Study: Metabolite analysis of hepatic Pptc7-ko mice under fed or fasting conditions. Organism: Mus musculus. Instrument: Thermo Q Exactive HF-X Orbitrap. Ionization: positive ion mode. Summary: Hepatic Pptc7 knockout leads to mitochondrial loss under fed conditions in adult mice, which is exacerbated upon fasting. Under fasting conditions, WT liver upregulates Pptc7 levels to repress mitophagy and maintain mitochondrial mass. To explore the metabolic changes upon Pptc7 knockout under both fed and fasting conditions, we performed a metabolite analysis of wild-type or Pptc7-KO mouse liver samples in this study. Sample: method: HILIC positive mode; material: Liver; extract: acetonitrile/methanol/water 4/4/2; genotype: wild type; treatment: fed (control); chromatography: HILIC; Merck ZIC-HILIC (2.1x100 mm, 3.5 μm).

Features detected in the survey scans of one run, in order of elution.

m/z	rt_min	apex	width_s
150.112	10.97	4.9e5	15
117.066	10.98	2.6e6	10
130.086	10.98	1.3e6	5
234.134	10.98	1.1e6	5
242.115	10.98	7.2e5	4
258.110	10.99	1.2e6	4
247.094	10.99	1.2e6	12
335.074	10.99	9.5e5	4
559.158	10.99	6.8e5	4
118.123	10.99	5.1e5	18
386.026	10.99	3.1e5	5
667.083	11.00	2.0e6	4
717.116	11.00	9.6e5	4
171.113	11.00	7.5e5	6
353.112	11.00	6.1e5	4
95.061	11.00	5.4e5	8
190.107	11.00	5.3e5	7
348.492	11.00	4.3e5	3
323.144	11.00	3.8e5	5
157.061	11.00	1.9e6	11
401.214	11.00	1.7e6	10
266.088	11.00	1.7e6	5
231.069	11.00	5.5e5	4
351.096	11.00	3.6e5	5
137.059	11.00	3.2e5	6
196.097	11.00	2.8e5	5
100.087	11.01	2.8e6	11
134.118	11.01	1.7e6	41
316.175	11.01	1.5e6	5
262.128	11.01	1.3e6	6
178.107	11.01	8.6e5	12
225.207	11.01	6.7e5	26
230.248	11.01	4.8e5	16
219.134	11.01	4.1e5	7
243.145	11.01	3.6e5	4
112.087	11.01	3.4e5	6
392.034	11.01	3.3e5	5
164.056	11.01	2.8e5	9
157.074	11.02	1.5e6	5
360.201	11.02	6.1e5	5
367.066	11.02	6.0e5	10
133.032	11.02	5.5e5	4
722.510	11.02	4.5e5	14
120.081	11.02	3.7e5	11
69.045	11.02	3.2e5	20
144.077	11.02	3.2e5	4
724.506	11.02	3.1e5	8
82.053	11.02	2.8e5	6
199.999	11.02	2.6e5	15
131.082	11.03	2.4e6	14
150.058	11.03	6.6e5	4
104.993	11.03	6.0e5	12
750.522	11.03	3.3e5	10
328.111	11.03	2.7e5	5
152.071	11.03	2.5e5	21
164.092	11.05	1.6e6	11
144.982	11.05	9.9e5	6
86.097	11.05	5.8e5	12
266.123	11.05	3.6e5	5
155.081	11.05	2.5e5	6
108.056	11.06	1.3e6	7
345.106	11.06	4.5e5	4
177.064	11.06	4.5e5	3
186.087	11.06	4.4e5	4
178.059	11.06	3.5e5	9
132.066	11.06	3.0e5	17
112.051	11.07	1.4e6	4
227.103	11.07	4.2e5	5
174.087	11.07	2.9e5	14
324.059	11.07	3.2e6	4
631.149	11.07	2.5e6	4
309.129	11.07	1.5e6	4
332.145	11.07	1.2e6	4
504.025	11.07	7.5e5	4
273.085	11.07	6.4e5	4
653.132	11.07	6.1e5	4
146.980	11.07	4.3e5	6
346.041	11.07	3.8e5	4
229.118	11.07	3.7e5	14
416.155	11.07	2.9e5	12
291.119	11.07	2.7e5	4
347.156	11.08	1.3e6	3
288.253	11.08	1.1e6	5
738.522	11.08	1.0e6	5
708.512	11.08	6.2e5	6
824.522	11.08	6.0e5	3
142.939	11.08	4.3e5	5
538.084	11.08	4.1e5	4
185.092	11.08	4.0e5	4
183.965	11.08	3.2e5	5
460.269	11.08	3.2e5	11
334.125	11.08	2.6e5	2
665.460	11.08	2.6e5	23
98.061	11.09	2.0e6	5
113.071	11.09	1.1e6	4
382.152	11.09	9.2e5	3
219.098	11.09	6.2e5	4
412.163	11.09	4.2e5	4
184.058	11.09	3.6e5	4
304.519	11.09	3.4e5	2
